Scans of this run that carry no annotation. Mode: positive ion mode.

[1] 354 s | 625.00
peak 84.960 / 34
peak 201.046 / 24
peak 210.128 / 12
peak 222.128 / 15
peak 228.174 / 11
peak 231.107 / 12
peak 234.128 / 13
peak 238.160 / 12
peak 240.175 / 100
peak 241.177 / 23
peak 242.189 / 15
peak 244.206 / 56
peak 246.131 / 32
peak 252.175 / 54
peak 253.178 / 11
peak 254.191 / 15
peak 256.206 / 37
peak 266.190 / 11
peak 279.094 / 25
peak 464.259 / 53
peak 464.761 / 22
peak 519.279 / 18

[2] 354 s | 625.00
peak 84.960 / 40
peak 201.047 / 31
peak 210.129 / 13
peak 226.159 / 12
peak 228.175 / 14
peak 234.128 / 12
peak 238.159 / 16
peak 240.175 / 100
peak 241.177 / 24
peak 242.189 / 18
peak 244.206 / 66
peak 246.132 / 29
peak 252.175 / 58
peak 253.178 / 12
peak 254.190 / 17
peak 256.206 / 41
peak 266.190 / 14
peak 279.094 / 32
peak 464.259 / 76
peak 464.760 / 31
peak 465.261 / 13
peak 519.277 / 18

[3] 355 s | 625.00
peak 84.960 / 46
peak 97.969 / 14
peak 201.047 / 31
peak 210.129 / 16
peak 222.127 / 15
peak 226.160 / 20
peak 228.176 / 19
peak 238.159 / 25
peak 240.175 / 92
peak 241.177 / 21
peak 242.190 / 17
peak 244.206 / 81
peak 246.132 / 14
peak 252.175 / 70
peak 253.178 / 14
peak 254.190 / 31
peak 256.206 / 54
peak 266.191 / 15
peak 279.094 / 30
peak 464.259 / 100
peak 464.761 / 40
peak 465.264 / 16

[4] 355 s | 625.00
peak 84.960 / 55
peak 149.024 / 17
peak 201.047 / 35
peak 210.128 / 16
peak 226.159 / 20
peak 228.174 / 28
peak 238.159 / 32
peak 240.175 / 98
peak 241.177 / 19
peak 242.190 / 17
peak 244.206 / 100
peak 245.209 / 16
peak 252.175 / 88
peak 253.178 / 17
peak 254.191 / 36
peak 256.206 / 64
peak 266.190 / 17
peak 277.178 / 22
peak 279.093 / 38
peak 369.152 / 19
peak 464.258 / 73
peak 464.760 / 34

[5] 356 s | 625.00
peak 84.960 / 50
peak 149.024 / 17
peak 201.047 / 33
peak 219.174 / 21
peak 226.160 / 17
peak 228.175 / 28
peak 238.159 / 34
peak 240.175 / 97
peak 241.177 / 20
peak 242.190 / 18
peak 244.207 / 100
peak 245.209 / 16
peak 252.175 / 87
peak 254.190 / 37
peak 256.206 / 66
peak 277.178 / 35
peak 279.095 / 40
peak 369.152 / 29
peak 464.259 / 48
peak 464.760 / 22
peak 486.273 / 20
peak 557.163 / 18

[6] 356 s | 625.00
peak 84.960 / 54
peak 201.047 / 36
peak 210.129 / 17
peak 219.174 / 29
peak 222.128 / 19
peak 228.174 / 25
peak 238.159 / 37
peak 240.176 / 100
peak 241.178 / 18
peak 242.190 / 23
peak 244.206 / 99
peak 245.210 / 19
peak 252.175 / 94
peak 253.178 / 20
peak 254.191 / 38
peak 256.206 / 75
peak 277.178 / 43
peak 279.094 / 45
peak 369.152 / 40
peak 464.257 / 28
peak 486.271 / 30
peak 557.162 / 27

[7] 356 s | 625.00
peak 84.960 / 48
peak 201.047 / 34
peak 210.128 / 18
peak 219.174 / 23
peak 222.127 / 20
peak 224.143 / 18
peak 228.175 / 22
peak 238.159 / 33
peak 240.175 / 100
peak 241.178 / 22
peak 242.190 / 19
peak 244.206 / 95
peak 252.175 / 90
peak 253.178 / 17
peak 254.191 / 43
peak 256.206 / 75
peak 277.178 / 37
peak 279.094 / 37
peak 369.153 / 39
peak 486.272 / 41
peak 519.278 / 20
peak 557.164 / 40

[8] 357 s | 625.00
peak 84.960 / 53
peak 201.047 / 42
peak 210.128 / 20
peak 219.174 / 18
peak 222.128 / 20
peak 228.174 / 17
peak 238.160 / 34
peak 240.175 / 100
peak 241.178 / 18
peak 242.191 / 20
peak 244.206 / 92
peak 252.175 / 88
peak 253.179 / 17
peak 254.190 / 53
peak 256.207 / 81
peak 277.178 / 28
peak 279.094 / 40
peak 369.152 / 34
peak 486.271 / 36
peak 486.775 / 18
peak 519.279 / 27
peak 557.163 / 54

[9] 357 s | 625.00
peak 84.960 / 56
peak 201.047 / 40
peak 210.127 / 19
peak 222.127 / 17
peak 224.144 / 18
peak 238.159 / 33
peak 240.175 / 100
peak 241.178 / 19
peak 242.189 / 24
peak 244.206 / 98
peak 252.175 / 93
peak 253.179 / 18
peak 254.191 / 74
peak 256.206 / 85
peak 277.177 / 17
peak 279.094 / 40
peak 315.120 / 17
peak 369.151 / 21
peak 475.252 / 18
peak 486.271 / 21
peak 519.278 / 32
peak 557.163 / 80

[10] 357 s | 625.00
peak 84.960 / 56
peak 201.047 / 40
peak 210.127 / 17
peak 224.144 / 19
peak 238.159 / 26
peak 240.175 / 96
peak 241.178 / 21
peak 242.191 / 23
peak 244.206 / 96
peak 252.175 / 87
peak 253.178 / 17
peak 254.191 / 100
peak 255.194 / 22
peak 256.206 / 87
peak 257.210 / 16
peak 258.220 / 16
peak 279.094 / 41
peak 315.120 / 18
peak 475.252 / 21
peak 519.278 / 31
peak 557.163 / 92
peak 558.167 / 23

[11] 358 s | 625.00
peak 84.960 / 41
peak 201.047 / 32
peak 210.127 / 12
peak 238.159 / 17
peak 240.175 / 73
peak 241.178 / 13
peak 242.191 / 21
peak 244.206 / 78
peak 245.210 / 13
peak 252.176 / 62
peak 254.191 / 100
peak 255.194 / 20
peak 256.206 / 70
peak 257.210 / 12
peak 258.222 / 19
peak 279.094 / 33
peak 315.121 / 13
peak 389.251 / 14
peak 475.250 / 17
peak 519.278 / 20
peak 557.164 / 62
peak 558.167 / 16

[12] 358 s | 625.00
peak 84.960 / 34
peak 201.047 / 25
peak 210.128 / 11
peak 224.145 / 10
peak 238.160 / 13
peak 240.175 / 61
peak 241.179 / 11
peak 242.190 / 17
peak 244.206 / 69
peak 245.210 / 12
peak 252.175 / 51
peak 254.191 / 100
peak 255.194 / 19
peak 256.206 / 61
peak 257.210 / 10
peak 258.221 / 26
peak 279.094 / 24
peak 351.215 / 11
peak 389.250 / 15
peak 475.252 / 14
peak 519.278 / 10
peak 557.162 / 36

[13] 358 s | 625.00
peak 84.960 / 33
peak 201.047 / 24
peak 210.128 / 13
peak 240.175 / 60
peak 241.179 / 14
peak 242.190 / 16
peak 244.207 / 72
peak 245.210 / 13
peak 252.175 / 51
peak 254.191 / 100
peak 255.194 / 20
peak 256.206 / 57
peak 257.210 / 11
peak 258.222 / 32
peak 266.191 / 11
peak 279.095 / 24
peak 351.214 / 18
peak 369.153 / 15
peak 389.250 / 12
peak 486.273 / 15
peak 557.163 / 20
peak 563.305 / 17

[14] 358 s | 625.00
peak 84.960 / 38
peak 91.054 / 13
peak 201.047 / 26
peak 240.175 / 69
peak 241.179 / 14
peak 242.190 / 20
peak 244.207 / 80
peak 245.209 / 14
peak 252.175 / 69
peak 253.178 / 14
peak 254.191 / 100
peak 255.194 / 19
peak 256.206 / 69
peak 258.222 / 42
peak 279.093 / 30
peak 351.214 / 40
peak 367.180 / 17
peak 369.152 / 27
peak 389.252 / 19
peak 486.272 / 30
peak 486.774 / 15
peak 563.302 / 28

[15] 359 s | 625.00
peak 84.960 / 46
peak 91.054 / 21
peak 201.047 / 34
peak 240.174 / 81
peak 242.191 / 24
peak 244.206 / 94
peak 252.175 / 88
peak 254.191 / 93
peak 256.206 / 79
peak 258.222 / 44
peak 266.191 / 19
peak 279.094 / 35
peak 315.121 / 20
peak 351.213 / 100
peak 352.218 / 20
peak 367.180 / 45
peak 369.152 / 49
peak 373.197 / 21
peak 389.250 / 21
peak 486.272 / 62
peak 486.774 / 25
peak 563.305 / 35

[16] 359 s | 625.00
peak 84.960 / 15
peak 91.055 / 11
peak 105.071 / 9
peak 201.047 / 13
peak 240.175 / 29
peak 242.190 / 8
peak 244.206 / 34
peak 252.175 / 38
peak 254.190 / 25
peak 256.206 / 29
peak 258.222 / 13
peak 275.201 / 8
peak 279.093 / 13
peak 351.214 / 100
peak 352.217 / 20
peak 367.180 / 42
peak 369.152 / 24
peak 373.196 / 21
peak 389.251 / 12
peak 486.272 / 27
peak 486.773 / 13
peak 563.303 / 11

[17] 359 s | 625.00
peak 84.960 / 7
peak 91.055 / 8
peak 105.070 / 7
peak 133.100 / 6
peak 240.176 / 13
peak 244.206 / 15
peak 251.095 / 6
peak 252.175 / 19
peak 254.191 / 11
peak 256.206 / 14
peak 275.201 / 9
peak 279.093 / 6
peak 351.214 / 100
peak 352.217 / 19
peak 367.180 / 39
peak 368.183 / 7
peak 369.153 / 10
peak 373.196 / 23
peak 383.152 / 6
peak 389.251 / 7
peak 486.272 / 15
peak 486.774 / 6

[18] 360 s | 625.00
peak 91.054 / 8
peak 105.070 / 7
peak 119.085 / 5
peak 133.101 / 7
peak 240.175 / 7
peak 244.206 / 11
peak 251.096 / 5
peak 252.175 / 14
peak 254.190 / 8
peak 256.206 / 10
peak 267.069 / 6
peak 275.201 / 9
peak 279.094 / 5
peak 351.213 / 100
peak 352.217 / 20
peak 367.180 / 40
peak 368.183 / 8
peak 369.153 / 5
peak 373.196 / 25
peak 383.151 / 8
peak 389.251 / 7
peak 486.272 / 9

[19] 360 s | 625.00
peak 91.055 / 8
peak 105.070 / 7
peak 119.086 / 6
peak 133.101 / 6
peak 240.176 / 6
peak 244.206 / 10
peak 251.095 / 4
peak 252.175 / 14
peak 254.190 / 8
peak 256.206 / 9
peak 267.069 / 5
peak 275.201 / 10
peak 279.094 / 4
peak 351.214 / 100
peak 352.217 / 20
peak 367.179 / 39
peak 368.183 / 7
peak 373.196 / 26
peak 374.198 / 4
peak 383.152 / 8
peak 389.251 / 8
peak 486.271 / 6

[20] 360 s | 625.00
peak 84.960 / 5
peak 91.054 / 7
peak 105.070 / 7
peak 133.101 / 6
peak 201.047 / 5
peak 240.176 / 7
peak 244.206 / 12
peak 251.095 / 6
peak 252.175 / 18
peak 254.191 / 11
peak 256.206 / 11
peak 267.068 / 5
peak 275.201 / 9
peak 279.094 / 6
peak 291.157 / 7
peak 351.214 / 100
peak 352.217 / 20
peak 367.180 / 40
peak 368.183 / 7
peak 373.196 / 25
peak 383.152 / 7
peak 389.251 / 10

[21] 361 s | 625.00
peak 84.960 / 9
peak 91.055 / 8
peak 105.070 / 8
peak 133.100 / 7
peak 201.047 / 7
peak 238.159 / 9
peak 240.175 / 11
peak 244.207 / 19
peak 252.175 / 26
peak 254.191 / 17
peak 256.207 / 18
peak 275.201 / 9
peak 279.094 / 8
peak 291.157 / 20
peak 351.214 / 100
peak 352.217 / 19
peak 367.180 / 39
peak 368.183 / 7
peak 373.196 / 23
peak 383.153 / 6
peak 389.251 / 17
peak 563.304 / 7

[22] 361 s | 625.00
peak 84.960 / 18
peak 91.054 / 11
peak 201.047 / 17
peak 236.143 / 10
peak 238.159 / 18
peak 240.176 / 24
peak 242.190 / 10
peak 244.206 / 41
peak 252.175 / 49
peak 253.178 / 10
peak 254.190 / 31
peak 256.206 / 35
peak 258.221 / 11
peak 279.094 / 16
peak 291.157 / 66
peak 292.161 / 10
peak 351.214 / 100
peak 352.217 / 18
peak 367.180 / 39
peak 373.196 / 20
peak 389.251 / 41
peak 563.305 / 18

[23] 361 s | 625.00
peak 84.960 / 22
peak 201.047 / 17
peak 236.145 / 9
peak 238.159 / 17
peak 240.175 / 28
peak 242.191 / 11
peak 244.207 / 52
peak 245.210 / 10
peak 252.175 / 47
peak 253.177 / 10
peak 254.191 / 32
peak 256.206 / 36
peak 258.222 / 11
peak 266.191 / 11
peak 279.094 / 19
peak 291.157 / 100
peak 292.161 / 16
peak 351.214 / 45
peak 367.180 / 19
peak 389.251 / 56
peak 390.255 / 10
peak 563.303 / 21

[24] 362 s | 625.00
peak 84.960 / 20
peak 201.047 / 13
peak 238.158 / 12
peak 240.175 / 24
peak 242.192 / 9
peak 244.206 / 39
peak 245.209 / 7
peak 252.175 / 33
peak 253.178 / 7
peak 254.190 / 21
peak 256.206 / 31
peak 258.221 / 10
peak 266.190 / 12
peak 268.206 / 6
peak 279.093 / 15
peak 291.157 / 100
peak 292.160 / 16
peak 351.214 / 14
peak 367.180 / 7
peak 389.251 / 54
peak 390.254 / 10
peak 563.304 / 12

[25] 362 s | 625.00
peak 84.960 / 19
peak 201.047 / 13
peak 238.159 / 9
peak 240.175 / 20
peak 242.190 / 9
peak 244.206 / 35
peak 245.208 / 6
peak 252.175 / 30
peak 254.190 / 16
peak 256.206 / 30
peak 257.209 / 6
peak 258.221 / 9
peak 266.177 / 7
peak 266.193 / 8
peak 268.205 / 6
peak 279.094 / 14
peak 291.157 / 100
peak 292.161 / 16
peak 389.250 / 52
peak 390.254 / 9
peak 563.304 / 8
peak 601.189 / 11

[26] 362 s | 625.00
peak 84.960 / 19
peak 201.047 / 13
peak 210.127 / 7
peak 238.159 / 9
peak 240.175 / 20
peak 242.191 / 11
peak 244.206 / 36
peak 252.174 / 29
peak 254.191 / 20
peak 256.206 / 33
peak 257.210 / 6
peak 258.222 / 11
peak 266.182 / 22
peak 268.207 / 8
peak 279.094 / 14
peak 291.157 / 100
peak 292.161 / 17
peak 389.251 / 57
peak 390.254 / 10
peak 563.305 / 9
peak 601.189 / 27
peak 602.193 / 7

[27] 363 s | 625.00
peak 84.960 / 26
peak 95.086 / 10
peak 180.176 / 9
peak 201.047 / 19
peak 238.159 / 11
peak 240.175 / 28
peak 242.190 / 16
peak 244.206 / 43
peak 252.175 / 36
peak 254.190 / 25
peak 256.206 / 44
peak 258.222 / 14
peak 266.180 / 35
peak 279.094 / 18
peak 282.139 / 14
peak 291.157 / 100
peak 292.161 / 16
peak 389.251 / 77
peak 390.254 / 14
peak 563.304 / 15
peak 601.189 / 58
peak 602.193 / 17

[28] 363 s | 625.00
peak 84.960 / 28
peak 180.175 / 11
peak 201.047 / 22
peak 222.128 / 20
peak 238.158 / 11
peak 240.175 / 31
peak 242.191 / 19
peak 244.206 / 43
peak 252.175 / 36
peak 254.190 / 30
peak 256.206 / 57
peak 258.221 / 18
peak 266.179 / 41
peak 279.094 / 21
peak 282.138 / 15
peak 291.157 / 70
peak 389.251 / 92
peak 390.254 / 17
peak 508.285 / 16
peak 563.304 / 20
peak 601.189 / 100
peak 602.194 / 30

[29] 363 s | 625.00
peak 84.960 / 20
peak 201.047 / 15
peak 222.127 / 22
peak 240.175 / 21
peak 242.190 / 13
peak 244.206 / 27
peak 252.174 / 25
peak 254.191 / 29
peak 256.206 / 39
peak 258.221 / 13
peak 266.174 / 16
peak 266.190 / 11
peak 279.093 / 17
peak 282.138 / 9
peak 291.156 / 24
peak 389.251 / 68
peak 390.254 / 13
peak 508.284 / 18
peak 508.784 / 8
peak 563.304 / 14
peak 601.189 / 100
peak 602.192 / 28

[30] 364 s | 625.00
peak 84.960 / 14
peak 201.047 / 11
peak 222.128 / 26
peak 223.131 / 7
peak 236.144 / 8
peak 240.175 / 17
peak 242.190 / 10
peak 244.206 / 20
peak 252.175 / 19
peak 254.190 / 34
peak 256.206 / 30
peak 258.221 / 11
peak 266.187 / 11
peak 279.093 / 12
peak 291.157 / 9
peak 389.251 / 55
peak 390.254 / 9
peak 508.285 / 22
peak 508.787 / 10
peak 563.304 / 8
peak 601.189 / 100
peak 602.192 / 29

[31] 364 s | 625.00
peak 84.960 / 13
peak 201.047 / 10
peak 222.128 / 33
peak 223.132 / 8
peak 236.144 / 9
peak 240.175 / 13
peak 242.190 / 8
peak 244.206 / 16
peak 252.175 / 16
peak 254.191 / 40
peak 255.195 / 8
peak 256.206 / 26
peak 258.221 / 10
peak 266.188 / 11
peak 279.094 / 10
peak 351.215 / 7
peak 389.251 / 46
peak 390.255 / 9
peak 508.285 / 22
peak 508.786 / 11
peak 601.189 / 100
peak 602.192 / 29

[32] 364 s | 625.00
peak 84.960 / 15
peak 201.047 / 12
peak 222.128 / 40
peak 223.132 / 9
peak 236.143 / 12
peak 238.159 / 9
peak 240.175 / 16
peak 242.190 / 9
peak 244.206 / 18
peak 252.175 / 18
peak 254.191 / 52
peak 255.194 / 11
peak 256.206 / 26
peak 258.221 / 14
peak 266.189 / 11
peak 279.094 / 12
peak 389.250 / 46
peak 390.254 / 8
peak 508.283 / 25
peak 508.787 / 14
peak 601.188 / 100
peak 602.192 / 28

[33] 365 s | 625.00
peak 84.960 / 21
peak 201.047 / 15
peak 222.128 / 61
peak 223.132 / 13
peak 236.143 / 20
peak 238.159 / 15
peak 240.175 / 25
peak 242.190 / 12
peak 244.206 / 29
peak 252.174 / 31
peak 254.191 / 71
peak 255.194 / 13
peak 256.206 / 42
peak 258.222 / 25
peak 266.190 / 15
peak 279.094 / 17
peak 389.251 / 55
peak 390.255 / 11
peak 508.285 / 31
peak 508.787 / 15
peak 601.189 / 100
peak 602.192 / 28

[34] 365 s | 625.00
peak 84.960 / 35
peak 201.047 / 34
peak 207.104 / 19
peak 222.128 / 100
peak 223.131 / 22
peak 224.143 / 17
peak 236.143 / 36
peak 238.159 / 26
peak 240.175 / 39
peak 242.190 / 18
peak 244.206 / 46
peak 252.175 / 58
peak 254.190 / 92
peak 255.194 / 18
peak 256.206 / 65
peak 258.222 / 47
peak 266.191 / 27
peak 279.094 / 31
peak 389.251 / 85
peak 508.285 / 36
peak 601.189 / 87
peak 602.193 / 24

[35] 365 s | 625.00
peak 84.960 / 32
peak 201.047 / 25
peak 207.103 / 16
peak 222.128 / 100
peak 223.132 / 23
peak 224.142 / 14
peak 236.143 / 36
peak 238.159 / 22
peak 240.174 / 33
peak 242.190 / 14
peak 244.206 / 41
peak 252.174 / 56
peak 254.190 / 61
peak 256.206 / 61
peak 258.221 / 42
peak 266.190 / 22
peak 279.094 / 30
peak 389.251 / 66
peak 390.254 / 12
peak 508.283 / 15
peak 563.303 / 13
peak 601.189 / 34

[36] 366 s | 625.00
peak 84.960 / 24
peak 201.047 / 19
peak 207.104 / 17
peak 222.128 / 100
peak 223.131 / 19
peak 228.175 / 10
peak 236.143 / 26
peak 238.159 / 13
peak 240.175 / 23
peak 242.190 / 12
peak 244.206 / 32
peak 252.175 / 44
peak 254.190 / 35
peak 256.206 / 44
peak 258.221 / 32
peak 266.190 / 17
peak 270.221 / 10
peak 279.094 / 20
peak 389.251 / 44
peak 519.278 / 11
peak 563.303 / 14
peak 607.330 / 10

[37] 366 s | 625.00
peak 84.960 / 23
peak 201.046 / 16
peak 207.104 / 17
peak 222.128 / 100
peak 223.131 / 20
peak 236.143 / 19
peak 238.159 / 11
peak 240.175 / 21
peak 242.190 / 12
peak 244.206 / 30
peak 252.174 / 35
peak 254.190 / 29
peak 256.206 / 40
peak 258.221 / 27
peak 266.190 / 15
peak 268.206 / 9
peak 270.221 / 11
peak 279.093 / 14
peak 389.250 / 33
peak 442.294 / 11
peak 519.276 / 9
peak 563.302 / 13

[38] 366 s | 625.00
peak 84.960 / 23
peak 201.047 / 15
peak 207.104 / 19
peak 222.128 / 100
peak 223.131 / 19
peak 236.144 / 17
peak 238.160 / 9
peak 240.175 / 22
peak 242.190 / 12
peak 244.206 / 31
peak 252.174 / 31
peak 254.190 / 25
peak 256.206 / 42
peak 258.222 / 27
peak 266.191 / 15
peak 268.206 / 9
peak 270.223 / 10
peak 279.094 / 17
peak 389.251 / 26
peak 442.294 / 16
peak 519.276 / 11
peak 563.303 / 13

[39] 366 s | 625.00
peak 84.960 / 26
peak 201.046 / 18
peak 207.104 / 19
peak 222.128 / 100
peak 223.132 / 18
peak 236.143 / 14
peak 238.159 / 9
peak 240.175 / 27
peak 242.191 / 15
peak 244.206 / 31
peak 252.174 / 31
peak 254.190 / 28
peak 256.206 / 44
peak 258.222 / 30
peak 266.190 / 17
peak 270.221 / 13
peak 279.094 / 17
peak 389.250 / 22
peak 441.209 / 11
peak 442.295 / 15
peak 519.275 / 12
peak 563.303 / 10

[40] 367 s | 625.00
peak 84.960 / 37
peak 201.046 / 24
peak 207.104 / 19
peak 222.128 / 100
peak 223.131 / 18
peak 236.143 / 15
peak 240.175 / 42
peak 242.190 / 21
peak 244.206 / 37
peak 252.175 / 40
peak 254.190 / 37
peak 256.206 / 55
peak 258.221 / 38
peak 266.191 / 25
peak 268.207 / 14
peak 270.222 / 21
peak 279.094 / 28
peak 315.121 / 13
peak 389.250 / 25
peak 441.210 / 14
peak 442.296 / 16
peak 519.278 / 15

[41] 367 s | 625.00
peak 84.960 / 53
peak 201.047 / 40
peak 207.104 / 21
peak 222.128 / 100
peak 223.131 / 17
peak 240.175 / 72
peak 242.190 / 40
peak 244.206 / 57
peak 250.158 / 18
peak 252.175 / 70
peak 254.191 / 56
peak 256.206 / 83
peak 258.222 / 59
peak 266.191 / 44
peak 268.206 / 23
peak 270.222 / 33
peak 279.093 / 39
peak 315.120 / 32
peak 389.249 / 32
peak 441.209 / 17
peak 519.277 / 26
peak 607.327 / 24

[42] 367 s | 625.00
peak 84.960 / 62
peak 201.047 / 55
peak 222.128 / 75
peak 240.175 / 75
peak 242.190 / 51
peak 244.206 / 65
peak 246.222 / 22
peak 252.174 / 87
peak 254.190 / 73
peak 256.205 / 100
peak 257.210 / 23
peak 258.221 / 65
peak 266.190 / 49
peak 268.206 / 27
peak 270.222 / 37
peak 279.094 / 60
peak 315.121 / 52
peak 389.250 / 25
peak 519.278 / 31
peak 530.296 / 27
peak 563.305 / 26
peak 607.328 / 42

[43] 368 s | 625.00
peak 84.960 / 62
peak 201.047 / 48
peak 222.128 / 53
peak 240.175 / 81
peak 242.191 / 51
peak 244.206 / 60
peak 246.222 / 22
peak 252.175 / 98
peak 254.190 / 81
peak 256.206 / 100
peak 258.222 / 67
peak 266.190 / 44
peak 268.206 / 22
peak 270.222 / 40
peak 279.093 / 52
peak 315.120 / 47
peak 447.321 / 34
peak 519.279 / 23
peak 530.297 / 48
peak 530.799 / 25
peak 563.303 / 38
peak 607.330 / 67

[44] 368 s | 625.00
peak 84.960 / 65
peak 201.046 / 45
peak 222.128 / 34
peak 238.158 / 22
peak 240.175 / 75
peak 242.190 / 50
peak 244.206 / 65
peak 252.175 / 100
peak 254.190 / 89
peak 256.206 / 96
peak 258.221 / 75
peak 266.191 / 46
peak 270.221 / 36
peak 279.094 / 52
peak 315.121 / 39
peak 347.233 / 22
peak 447.321 / 56
peak 506.355 / 23
peak 530.297 / 71
peak 530.798 / 36
peak 563.303 / 53
peak 607.328 / 66

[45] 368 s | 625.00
peak 84.960 / 61
peak 201.046 / 42
peak 222.128 / 26
peak 234.129 / 27
peak 240.175 / 69
peak 242.190 / 46
peak 244.206 / 60
peak 252.175 / 88
peak 254.191 / 100
peak 256.205 / 92
peak 258.222 / 78
peak 266.190 / 38
peak 270.221 / 39
peak 279.094 / 42
peak 301.198 / 22
peak 315.119 / 23
peak 347.232 / 26
peak 447.321 / 64
peak 530.297 / 81
peak 530.799 / 39
peak 563.304 / 57
peak 607.329 / 52

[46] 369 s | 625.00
peak 84.960 / 64
peak 201.047 / 41
peak 222.127 / 23
peak 234.129 / 47
peak 240.175 / 76
peak 242.190 / 44
peak 244.206 / 55
peak 252.175 / 81
peak 254.190 / 100
peak 255.194 / 26
peak 256.206 / 88
peak 258.222 / 85
peak 266.190 / 35
peak 268.206 / 23
peak 270.222 / 38
peak 279.094 / 47
peak 387.236 / 23
peak 447.320 / 51
peak 530.297 / 80
peak 530.800 / 39
peak 563.304 / 52
peak 607.330 / 43

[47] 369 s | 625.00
peak 84.960 / 60
peak 201.047 / 41
peak 222.128 / 21
peak 234.128 / 57
peak 238.159 / 21
peak 240.175 / 75
peak 242.191 / 43
peak 244.206 / 57
peak 252.175 / 77
peak 254.191 / 100
peak 256.206 / 87
peak 258.222 / 80
peak 266.190 / 38
peak 270.222 / 40
peak 279.094 / 48
peak 387.235 / 21
peak 407.242 / 24
peak 447.322 / 39
peak 530.297 / 61
peak 530.800 / 30
peak 563.304 / 44
peak 607.329 / 42

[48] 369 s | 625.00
peak 84.960 / 64
peak 201.047 / 45
peak 234.128 / 69
peak 238.158 / 20
peak 240.175 / 86
peak 242.191 / 44
peak 244.206 / 51
peak 252.175 / 73
peak 254.191 / 100
peak 255.194 / 22
peak 256.206 / 82
peak 258.222 / 90
peak 264.175 / 20
peak 266.191 / 41
peak 268.206 / 24
peak 270.222 / 46
peak 279.094 / 50
peak 387.236 / 20
peak 407.240 / 27
peak 530.298 / 42
peak 563.304 / 29
peak 607.331 / 59

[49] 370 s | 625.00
peak 84.960 / 69
peak 201.047 / 42
peak 234.128 / 63
peak 236.143 / 21
peak 238.158 / 20
peak 240.175 / 78
peak 242.190 / 48
peak 244.206 / 53
peak 252.175 / 72
peak 254.191 / 100
peak 256.206 / 77
peak 258.222 / 96
peak 264.175 / 25
peak 266.190 / 42
peak 268.206 / 23
peak 270.222 / 43
peak 279.095 / 53
peak 387.235 / 21
peak 407.240 / 30
peak 530.297 / 21
peak 563.303 / 21
peak 607.329 / 69

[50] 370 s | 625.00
peak 84.960 / 71
peak 201.047 / 51
peak 204.081 / 23
peak 234.129 / 53
peak 236.142 / 21
peak 238.160 / 22
peak 240.175 / 76
peak 242.190 / 55
peak 244.206 / 45
peak 252.174 / 74
peak 254.191 / 98
peak 255.194 / 20
peak 256.206 / 82
peak 258.222 / 100
peak 264.175 / 28
peak 266.191 / 50
peak 268.206 / 25
peak 270.221 / 47
peak 279.094 / 57
peak 387.235 / 22
peak 407.242 / 31
peak 607.329 / 67

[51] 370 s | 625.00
peak 84.960 / 73
peak 201.047 / 48
peak 204.081 / 28
peak 234.129 / 35
peak 236.143 / 19
peak 240.175 / 63
peak 242.190 / 62
peak 244.206 / 48
peak 252.175 / 75
peak 254.190 / 100
peak 255.193 / 20
peak 256.207 / 82
peak 258.222 / 97
peak 264.175 / 26
peak 266.190 / 54
peak 268.206 / 26
peak 270.222 / 51
peak 279.093 / 57
peak 301.199 / 25
peak 387.234 / 20
peak 407.240 / 33
peak 607.330 / 62

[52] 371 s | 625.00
peak 84.960 / 62
peak 201.047 / 42
peak 204.081 / 25
peak 234.127 / 18
peak 238.158 / 18
peak 240.175 / 52
peak 242.190 / 61
peak 244.206 / 47
peak 252.175 / 62
peak 254.191 / 100
peak 256.206 / 70
peak 258.221 / 97
peak 259.224 / 19
peak 264.174 / 23
peak 266.190 / 50
peak 268.206 / 24
peak 270.222 / 47
peak 279.094 / 52
peak 301.198 / 30
peak 387.234 / 18
peak 407.239 / 35
peak 607.328 / 47

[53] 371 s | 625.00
peak 84.960 / 63
peak 201.047 / 41
peak 204.081 / 22
peak 224.144 / 18
peak 240.175 / 48
peak 242.190 / 50
peak 244.206 / 37
peak 252.175 / 56
peak 254.191 / 95
peak 255.194 / 22
peak 256.206 / 66
peak 258.222 / 100
peak 259.225 / 18
peak 264.175 / 19
peak 266.191 / 53
peak 268.206 / 21
peak 270.222 / 49
peak 279.094 / 50
peak 301.199 / 30
peak 329.137 / 17
peak 407.239 / 32
peak 607.329 / 48

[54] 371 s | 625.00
peak 84.960 / 61
peak 142.160 / 16
peak 201.047 / 44
peak 204.080 / 18
peak 240.175 / 40
peak 242.190 / 49
peak 244.206 / 36
peak 252.175 / 54
peak 254.190 / 91
peak 255.194 / 17
peak 256.206 / 63
peak 258.222 / 100
peak 259.226 / 20
peak 264.175 / 18
peak 266.191 / 53
peak 268.206 / 19
peak 270.222 / 49
peak 279.094 / 46
peak 301.198 / 26
peak 329.136 / 50
peak 407.239 / 29
peak 607.329 / 49

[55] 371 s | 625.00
peak 84.960 / 47
peak 91.054 / 14
peak 201.047 / 32
peak 224.143 / 13
peak 240.175 / 28
peak 242.191 / 34
peak 244.207 / 25
peak 252.175 / 43
peak 254.191 / 69
peak 255.194 / 15
peak 256.206 / 46
peak 258.221 / 78
peak 259.226 / 14
peak 266.190 / 43
peak 268.205 / 15
peak 270.222 / 41
peak 279.093 / 34
peak 329.136 / 100
peak 330.139 / 16
peak 407.240 / 23
peak 552.310 / 13
peak 607.330 / 39

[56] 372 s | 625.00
peak 84.960 / 23
peak 91.054 / 10
peak 128.063 / 8
peak 201.047 / 17
peak 240.175 / 14
peak 242.191 / 18
peak 244.206 / 12
peak 252.175 / 26
peak 254.190 / 33
peak 256.206 / 23
peak 258.222 / 39
peak 259.225 / 8
peak 266.191 / 23
peak 268.206 / 9
peak 270.221 / 20
peak 279.093 / 17
peak 315.120 / 8
peak 329.136 / 100
peak 330.140 / 16
peak 407.240 / 9
peak 552.311 / 11
peak 607.328 / 15

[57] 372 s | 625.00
peak 84.960 / 13
peak 91.054 / 7
peak 128.062 / 5
peak 155.085 / 6
peak 201.047 / 10
peak 236.143 / 6
peak 240.175 / 8
peak 242.191 / 11
peak 244.206 / 8
peak 252.175 / 16
peak 254.190 / 19
peak 256.206 / 13
peak 258.222 / 23
peak 266.190 / 14
peak 268.206 / 5
peak 270.221 / 11
peak 279.094 / 10
peak 315.121 / 6
peak 329.136 / 100
peak 330.140 / 17
peak 552.310 / 10
peak 607.329 / 7

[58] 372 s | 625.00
peak 84.960 / 10
peak 91.054 / 7
peak 105.034 / 5
peak 128.062 / 5
peak 155.086 / 6
peak 201.047 / 7
peak 236.143 / 5
peak 240.175 / 6
peak 242.191 / 9
peak 244.206 / 6
peak 252.175 / 12
peak 254.191 / 13
peak 256.206 / 10
peak 258.222 / 16
peak 266.190 / 10
peak 270.222 / 9
peak 279.095 / 7
peak 329.136 / 100
peak 330.139 / 18
peak 552.311 / 9
peak 552.811 / 5
peak 563.303 / 5

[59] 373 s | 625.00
peak 84.960 / 7
peak 91.054 / 6
peak 105.034 / 5
peak 128.062 / 5
peak 155.086 / 6
peak 183.117 / 4
peak 201.047 / 5
peak 236.144 / 5
peak 240.175 / 5
peak 242.191 / 6
peak 244.206 / 4
peak 252.175 / 8
peak 254.191 / 10
peak 256.207 / 7
peak 258.222 / 12
peak 266.191 / 8
peak 270.222 / 9
peak 279.094 / 6
peak 329.136 / 100
peak 330.140 / 18
peak 552.311 / 6
peak 563.303 / 5

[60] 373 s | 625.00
peak 84.960 / 6
peak 91.054 / 6
peak 105.034 / 4
peak 128.062 / 5
peak 155.085 / 5
peak 183.117 / 4
peak 201.047 / 5
peak 236.144 / 5
peak 240.175 / 5
peak 242.190 / 6
peak 244.206 / 4
peak 252.175 / 7
peak 254.190 / 8
peak 256.206 / 6
peak 258.222 / 11
peak 266.190 / 7
peak 270.221 / 10
peak 279.094 / 5
peak 329.136 / 100
peak 330.139 / 17
peak 552.311 / 5
peak 563.303 / 4

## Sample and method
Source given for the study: cover crops
Study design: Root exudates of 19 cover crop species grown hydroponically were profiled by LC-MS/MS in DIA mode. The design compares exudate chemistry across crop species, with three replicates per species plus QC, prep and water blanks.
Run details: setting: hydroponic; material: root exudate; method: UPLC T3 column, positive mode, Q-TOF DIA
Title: CoverCrop RootExudates LCMS/MS DIA
Tags: cover crops, root exudates
